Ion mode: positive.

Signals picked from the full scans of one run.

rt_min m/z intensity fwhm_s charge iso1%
2.45 277.028 4.4e3 2 - -
2.45 399.436 3.0e3 3 - -
2.46 279.688 1.7e4 3 2 34
2.46 290.945 5.7e3 73 - -
2.46 244.657 5.6e3 2 - -
2.46 236.073 4.4e3 3 - -
2.46 398.233 4.3e3 3 - -
2.46 375.222 3.6e3 3 - -
2.46 112.005 3.0e3 11 - -
2.47 295.165 1.1e4 2 - -
2.47 470.721 7.6e3 2 1 20
2.47 218.148 6.2e3 8 - -
2.47 290.675 3.9e3 3 2 46
2.48 425.738 1.0e4 2 2 47
2.48 458.920 8.0e3 2 - -
2.48 177.953 7.1e3 67 - -
2.48 185.022 5.9e3 39 - -
2.48 687.371 3.5e3 2 2 63
2.48 274.968 2.9e3 7 - -
2.48 232.079 1.2e4 2 - -
2.48 301.120 6.2e3 3 - -
2.48 126.990 5.0e3 26 - -
2.48 326.800 3.8e3 2 3 65
2.49 294.133 1.5e4 2 - -
2.49 263.138 1.5e4 2 - -
2.49 424.896 7.4e3 2 1 14
2.49 272.936 6.8e3 9 - -
2.49 257.975 5.0e3 5 - -
2.49 154.004 3.3e3 9 - -
2.49 567.480 2.9e3 2 - -
2.49 286.175 2.8e3 4 - -
2.50 273.951 6.7e3 4 - -
2.50 512.498 4.6e3 2 - -
2.50 326.205 4.5e3 4 - -
2.50 380.221 4.4e3 4 - -
2.50 670.344 1.6e4 3 3 92
2.50 265.153 1.3e4 2 - -
2.50 454.748 9.0e3 2 - -
2.50 409.212 5.6e3 3 - -
2.50 512.747 5.3e3 3 - -
2.50 382.159 3.7e3 3 - -
2.50 473.220 3.5e3 2 - -
2.50 315.815 3.0e3 1 - -
2.51 371.228 1.1e4 2 - -
2.51 208.095 5.0e3 2 - -
2.51 210.054 4.9e3 2 - -
2.51 155.534 3.0e3 2 - -
2.51 247.144 8.8e3 2 - -
2.51 344.181 4.6e3 3 - -
2.52 285.101 1.4e4 2 - -
2.52 188.919 1.4e4 1 - -
2.52 318.875 1.2e4 2 - -
2.52 88.021 1.1e4 2 - -
2.52 231.907 1.0e4 38 - -
2.52 136.074 9.7e3 2 - -
2.52 273.955 9.4e3 11 - -
2.52 100.111 7.6e3 3 - -
2.52 255.942 1.2e4 5 - -
2.52 169.045 4.3e3 201 - -
2.52 627.656 3.8e3 2 3 105
2.53 429.200 9.0e3 3 - -
2.53 587.277 8.2e3 2 2 55
2.53 510.582 6.1e3 2 3 82
2.53 236.073 3.9e3 4 - -
2.53 174.075 3.9e3 2 - -
2.53 364.223 3.1e3 2 - -
2.53 282.057 1.5e4 2 - -
2.53 238.068 1.4e4 2 - -
2.53 216.083 1.3e4 2 - -
2.53 556.980 7.3e3 2 3 95
2.54 166.086 1.1e4 2 - -
2.54 195.086 7.4e3 2 - -
2.54 218.151 5.9e3 2 - -
2.54 191.153 5.9e3 2 - -
2.54 333.073 2.9e3 4 - -
2.54 130.158 1.1e4 3 1 11
2.54 292.129 9.9e3 2 1 18
2.54 588.776 3.4e3 3 2 42
2.54 588.525 2.9e3 2 - -
2.55 399.237 5.2e3 2 - -
2.55 176.553 4.2e3 134 - -
2.55 396.174 3.7e3 4 - -
2.56 218.974 4.4e3 2 - -
2.56 365.155 4.3e3 2 - -
2.56 354.235 4.2e3 2 - -
2.57 255.945 1.3e4 9 - -
2.57 272.933 7.6e3 2 - -
2.57 218.148 5.8e3 3 - -
2.57 424.905 3.2e3 2 3 81
2.58 172.005 6.4e3 2 - -
2.58 695.357 6.4e3 2 2 73
2.58 118.122 5.8e3 4 - -
2.58 476.558 4.8e3 2 3 62
2.58 262.120 6.1e3 2 - -
2.58 358.199 4.2e3 2 - -
2.59 218.977 4.3e3 3 - -
2.59 415.132 1.7e4 2 1 17
2.59 246.170 1.3e4 1 - -
2.59 295.165 1.2e4 2 1 18
2.59 345.200 8.7e3 2 3 50
2.59 393.152 7.4e3 2 1 28
2.59 147.034 3.8e3 16 - -
2.60 144.101 8.2e3 2 - -
2.60 135.044 6.6e3 2 - -
2.60 212.089 5.7e3 2 - -
2.60 710.373 3.2e3 2 - -
2.60 195.963 3.0e3 10 - -
2.60 545.285 2.9e3 2 - -
2.60 828.090 5.7e3 2 3 86
2.60 428.904 5.5e3 3 3 63
2.60 660.774 4.1e3 2 - -
2.60 770.906 3.7e3 3 - -
2.60 306.144 3.3e3 2 - -
2.60 642.845 3.2e3 3 2 61
2.60 660.919 3.2e3 3 - -
2.61 207.149 1.8e4 2 1 14
2.61 709.933 9.6e3 2 - -
2.61 710.078 7.0e3 2 - -
2.61 709.796 6.6e3 3 - -
2.61 475.738 6.2e3 2 2 69
2.61 475.988 6.0e3 2 - -
2.61 229.136 4.1e3 2 1 26
2.61 173.928 3.4e3 244 - -
2.61 383.230 3.4e3 3 - -
2.61 827.917 4.0e3 3 3 140
2.62 573.814 6.0e3 2 2 53
2.62 328.221 4.0e3 2 - -
2.62 399.523 3.2e3 2 - -
2.62 383.225 3.2e3 4 - -
2.62 498.266 3.0e3 2 3 60
2.62 177.137 4.0e3 6 - -
2.63 418.912 6.9e3 3 3 61
2.63 419.240 4.3e3 3 - -
2.63 118.065 6.3e3 2 - -
2.63 456.251 5.7e3 2 - -
2.63 455.999 5.6e3 2 - -
2.63 477.240 5.2e3 2 2 55
2.64 461.750 4.0e3 2 - -
2.64 425.490 3.8e3 1 - -
2.64 475.253 3.4e3 2 - -
2.64 425.737 3.0e3 2 - -
2.64 255.942 1.2e4 3 - -
2.64 218.151 5.8e3 5 - -
2.64 350.112 5.3e3 2 2 36
2.64 402.699 4.5e3 2 - -
2.64 354.235 4.4e3 5 - -
2.64 89.507 3.6e3 109 - -
2.64 657.358 3.0e3 3 - -
2.65 332.218 1.0e4 2 - -
2.65 201.122 5.8e3 3 - -
2.65 236.073 3.6e3 3 - -
2.65 360.210 3.7e3 3 - -
2.65 316.053 3.2e3 1 - -
2.66 371.228 1.6e4 2 1 19
2.66 505.610 3.1e3 2 3 75
2.66 318.201 3.0e3 2 - -
2.67 253.118 1.0e4 2 - -
2.67 362.240 8.5e3 2 - -
2.67 541.254 4.2e3 2 3 90
2.67 409.183 3.7e3 2 - -
2.67 195.112 3.5e3 2 - -
2.67 599.386 3.2e3 2 1 31
2.67 357.216 5.4e3 2 2 41
2.67 555.944 4.9e3 2 - -
2.67 379.196 4.5e3 3 2 36
2.67 713.428 4.3e3 2 1 56
2.67 591.312 3.3e3 2 - -
2.68 272.936 7.2e3 2 - -
2.68 548.300 6.7e3 2 - -
2.68 181.096 6.7e3 2 - -
2.68 218.148 6.1e3 3 1 16
2.68 551.315 4.5e3 2 1 36
2.68 255.945 1.2e4 2 - -
2.68 400.486 3.1e3 2 - -
2.69 272.186 1.5e4 1 - -
2.69 399.127 1.0e4 2 1 20
2.69 139.017 8.5e3 212 - -
2.69 465.258 7.0e3 2 2 45
2.69 118.122 6.7e3 8 - -
2.69 336.194 4.4e3 2 - -
2.69 257.975 5.4e3 14 - -
2.69 543.615 4.9e3 2 3 82
2.69 288.191 3.4e3 2 - -
2.70 407.185 3.1e3 2 - -
2.70 147.091 1.4e4 4 1 13
2.70 215.125 1.3e4 5 - -
2.70 328.221 5.9e3 2 - -
2.70 446.231 5.7e3 2 2 52
2.70 330.201 5.2e3 2 - -
2.70 519.019 4.3e3 3 - -
2.70 207.123 3.3e3 2 - -
2.71 489.780 6.6e3 3 - -
2.71 437.866 5.2e3 2 - -
2.71 218.974 4.4e3 9 - -
2.71 519.274 4.1e3 3 - -
2.71 493.290 3.6e3 2 - -
2.71 652.707 3.4e3 2 - -
2.71 126.102 3.0e3 61 - -
2.71 243.133 1.5e4 2 - -
2.71 489.531 6.7e3 2 2 59
2.71 346.194 5.3e3 2 - -
2.71 236.070 3.9e3 8 - -
2.71 274.093 3.3e3 14 - -
2.71 161.557 3.1e3 2 - -
2.71 430.262 3.0e3 3 - -
2.71 265.113 2.9e3 2 - -
2.72 112.978 1.5e4 249 - -
2.72 322.109 4.4e3 3 - -
2.72 657.230 3.5e3 24 - -
2.72 273.955 5.9e3 9 - -
2.73 218.151 6.2e3 4 1 17
2.73 398.855 3.6e3 2 - -
2.73 255.010 3.1e3 11 - -
2.73 255.945 1.2e4 6 - -
2.73 334.140 7.5e3 3 1 22
2.73 395.881 4.8e3 2 - -
2.74 663.307 4.9e3 2 2 69
2.74 413.886 4.5e3 3 - -
2.74 450.275 2.9e3 2 - -
2.74 557.267 7.8e3 3 1 29
2.74 363.657 5.4e3 2 - -
2.74 444.281 5.2e3 2 - -
2.74 688.357 5.0e3 2 1 34
2.74 236.999 4.7e3 9 - -
2.74 618.558 3.4e3 2 - -
2.74 618.310 3.2e3 2 2 76
2.75 228.069 3.6e3 2 - -
2.75 300.197 1.2e4 2 2 37
2.75 415.254 1.1e4 1 - -
2.75 448.437 1.0e4 2 2 52
2.75 448.690 8.9e3 3 2 32
2.75 597.581 7.0e3 2 3 108
2.75 876.894 5.1e3 2 2 90
2.75 216.083 4.6e3 3 - -
2.75 301.072 3.2e3 15 - -
2.75 453.208 2.9e3 2 - -
2.76 600.390 8.9e3 2 1 23
2.76 343.127 1.0e4 2 1 16
2.76 216.086 5.4e3 3 - -
2.78 495.766 1.2e4 2 2 56
2.78 245.186 1.1e4 2 - -
2.78 544.628 5.0e3 2 3 91
2.78 397.224 3.5e3 2 - -
2.78 278.024 2.9e3 2 - -
2.78 583.646 4.3e3 2 - -
2.78 422.759 4.0e3 1 2 83
2.78 455.162 3.4e3 2 - -
2.78 545.287 3.0e3 2 - -
2.78 195.966 2.9e3 3 - -
2.79 328.223 8.6e3 2 - -
2.79 420.763 4.6e3 3 - -
2.80 609.295 1.3e4 2 1 41
2.80 217.038 7.9e3 2 - -
2.80 401.666 5.2e3 2 2 34
2.80 555.360 3.8e3 2 - -
2.80 372.173 3.3e3 2 - -
2.80 235.106 1.0e4 2 - -
2.80 660.134 3.6e3 2 - -
2.80 305.652 3.4e3 2 - -
2.80 824.909 3.2e3 2 - -
2.81 161.558 1.7e4 2 2 16
2.81 325.185 1.3e4 3 2 38
2.81 265.113 1.2e4 3 - -
2.81 318.483 5.0e3 2 3 37
2.81 218.977 3.8e3 3 - -
2.81 477.222 3.4e3 2 2 62
2.81 659.928 3.1e3 2 - -
2.81 299.090 1.5e4 2 - -
2.81 306.129 7.3e3 2 1 35
2.81 132.101 6.4e3 3 - -
2.81 120.080 4.3e3 3 - -
2.81 150.050 3.9e3 2 - -
2.81 324.137 3.9e3 2 - -
2.81 600.834 3.5e3 3 - -
2.81 236.070 3.5e3 3 - -
2.81 212.540 3.0e3 2 - -
2.82 204.123 1.6e4 2 1 11
2.82 281.079 1.4e4 3 - -
2.82 170.562 1.2e4 2 - -
2.82 136.059 9.1e3 2 - -
2.82 340.120 7.7e3 2 - -
2.82 494.773 3.8e3 2 - -
2.82 411.038 3.8e3 2 - -
2.82 255.942 1.1e4 3 - -
2.82 136.062 8.5e3 2 - -
2.82 578.839 4.2e3 2 2 84
2.83 521.781 1.3e4 2 2 51
2.83 631.347 4.7e3 2 2 65
2.83 499.278 6.5e3 2 3 61
2.83 637.326 4.7e3 2 - -
2.83 637.118 4.0e3 2 - -
2.83 636.924 3.2e3 2 - -
2.84 459.275 5.5e3 2 - -
2.84 747.902 5.1e3 3 2 74
2.84 438.750 7.2e3 2 - -
2.84 460.734 3.1e3 2 - -
2.85 587.067 1.1e4 2 - -
2.85 257.161 6.3e3 2 - -
2.85 783.601 5.3e3 2 - -
2.85 373.244 5.0e3 2 - -
2.85 783.796 4.8e3 4 - -
2.85 212.060 4.7e3 2 - -
2.85 596.297 3.1e3 3 - -
2.85 217.038 1.3e4 2 - -
2.85 625.824 9.9e3 2 2 69
2.85 417.549 6.6e3 2 3 71
2.85 430.195 6.4e3 2 - -
2.85 300.988 5.7e3 2 - -
2.85 783.802 5.6e3 3 - -
2.85 783.998 4.0e3 4 - -
2.85 318.998 3.2e3 2 - -
2.85 342.017 3.1e3 2 - -
2.85 568.798 2.9e3 2 - -
2.86 586.815 9.0e3 2 2 83
2.86 486.936 4.5e3 2 - -
2.86 379.535 3.9e3 2 3 70
2.86 618.331 3.8e3 2 2 89
2.86 493.913 3.6e3 2 - -
2.86 507.243 3.3e3 2 - -
2.86 430.536 3.3e3 2 - -
2.86 279.092 7.4e3 3 - -
2.86 610.804 3.1e3 3 2 59
2.86 590.300 2.9e3 2 - -
2.87 663.868 9.2e3 2 2 72
2.87 455.561 4.2e3 2 - -
2.87 554.266 3.2e3 3 1 35
2.87 629.849 3.0e3 2 - -
2.87 751.898 1.2e4 2 2 77
2.87 514.256 9.6e3 2 3 62
2.87 469.499 4.3e3 3 - -
2.87 385.941 2.9e3 2 - -
2.88 643.845 3.5e3 3 2 97
2.88 393.198 3.4e3 2 - -
2.88 301.073 3.3e3 8 - -
2.89 158.961 5.9e3 43 - -
2.89 287.100 3.6e3 2 - -
2.89 255.942 1.2e4 18 - -
2.89 578.053 7.9e3 2 - -
2.89 486.283 6.4e3 3 3 80
2.89 218.151 6.0e3 37 1 25
2.89 769.394 5.7e3 2 3 118
2.89 374.224 3.3e3 2 - -
2.90 279.171 1.7e4 2 - -
2.90 273.955 5.3e3 7 - -
2.90 236.070 3.1e3 8 - -
2.90 300.123 1.0e4 2 - -
2.90 475.327 8.8e3 2 - -
2.90 641.030 3.4e3 2 3 102
2.90 581.312 3.3e3 2 - -
2.91 126.990 4.8e3 9 - -
2.91 503.300 3.2e3 1 - -
2.91 525.286 1.3e4 2 1 25
2.91 255.010 3.3e3 7 - -
2.91 282.903 3.1e3 11 - -
2.92 120.044 3.2e3 2 - -
2.93 420.575 8.2e3 2 3 80
2.93 564.812 7.9e3 3 - -
2.93 304.212 3.6e3 2 - -
2.93 480.741 3.1e3 2 - -
2.93 630.355 1.7e4 2 2 68
2.93 255.945 1.2e4 2 - -
2.93 627.672 8.1e3 2 3 102
2.93 505.744 6.6e3 2 1 25
2.93 471.763 6.5e3 3 - -
2.93 253.085 4.8e3 2 - -
2.93 360.214 4.4e3 3 - -
2.93 335.491 4.3e3 2 3 56
2.93 494.748 3.7e3 2 2 61
2.93 502.736 3.6e3 2 - -
2.93 433.556 3.4e3 2 - -
2.94 433.230 4.2e3 2 1 44
2.94 422.733 1.5e4 2 2 39
2.94 279.092 7.5e3 3 - -
2.94 362.207 5.6e3 3 1 40
2.95 554.067 9.8e3 2 - -
2.95 553.816 7.9e3 2 2 96
2.95 400.242 4.6e3 2 3 57
2.95 257.979 4.4e3 2 - -
2.95 443.256 4.2e3 2 - -
2.95 738.078 4.1e3 3 3 128
2.95 766.375 3.2e3 3 - -
2.95 528.309 3.2e3 3 - -
2.95 738.756 3.1e3 3 - -
2.95 588.051 3.0e3 3 - -
2.95 497.792 7.3e3 2 2 65
2.95 663.718 5.5e3 2 3 61
2.95 375.423 4.8e3 2 - -
2.95 443.455 4.7e3 2 - -
2.95 503.767 3.4e3 2 2 60
2.95 554.569 3.1e3 2 - -
2.95 256.954 3.0e3 4 - -
2.96 499.890 5.3e3 2 - -
2.96 357.097 3.3e3 3 - -
2.96 274.968 2.9e3 3 - -
2.96 514.790 1.8e4 2 - -
2.96 529.633 5.3e3 2 - -
2.96 397.196 4.3e3 2 - -
2.96 302.204 3.1e3 2 - -
2.97 515.298 8.4e3 2 - -
2.97 543.635 5.2e3 2 3 84
